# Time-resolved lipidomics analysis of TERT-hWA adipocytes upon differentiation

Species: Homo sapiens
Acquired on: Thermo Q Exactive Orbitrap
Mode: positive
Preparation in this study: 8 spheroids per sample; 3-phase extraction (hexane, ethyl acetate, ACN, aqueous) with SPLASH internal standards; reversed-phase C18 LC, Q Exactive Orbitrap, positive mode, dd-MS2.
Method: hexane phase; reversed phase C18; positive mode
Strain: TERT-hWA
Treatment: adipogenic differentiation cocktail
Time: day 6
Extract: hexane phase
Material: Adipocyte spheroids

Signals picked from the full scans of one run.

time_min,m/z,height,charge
4.71,405.1829,8.0e4,-
4.71,325.2715,7.2e4,-
4.71,386.3267,3.9e4,-
4.71,266.1391,2.3e4,-
4.75,390.1960,2.1e5,-
4.75,558.4166,2.0e5,-
4.75,397.2981,1.0e5,-
4.75,415.2493,9.6e4,-
4.75,535.9024,3.7e4,-
4.75,422.3036,3.0e4,-
4.75,479.3929,2.9e4,-
4.75,278.2693,2.8e4,-
4.75,766.5249,2.6e4,-
4.80,934.5662,3.0e4,-
4.80,336.2382,2.4e4,-
4.80,339.2715,2.2e4,-
4.84,371.2583,1.2e5,-
4.84,430.8412,5.3e4,-
4.84,788.6104,3.3e4,-
4.84,450.3795,3.0e4,-
4.84,832.6364,2.6e4,-
4.84,251.0004,2.3e4,-
4.89,361.3314,4.0e4,-
4.89,257.1904,3.2e4,-
4.89,552.7883,2.6e4,-
4.89,363.9300,2.6e4,-
4.89,375.8446,2.4e4,-
4.93,363.2528,1.4e5,1
4.93,356.2796,1.2e5,1
4.93,460.3636,8.9e4,-
4.93,415.1867,4.6e4,-
4.93,326.3055,3.5e4,-
4.93,744.5836,3.3e4,-
4.93,360.8508,2.8e4,-
4.97,519.3717,1.0e5,-
4.97,488.3951,6.9e4,-
4.97,516.4265,5.9e4,-
4.97,399.2510,5.1e4,-
4.97,955.4972,3.5e4,-
4.97,384.3839,3.1e4,-
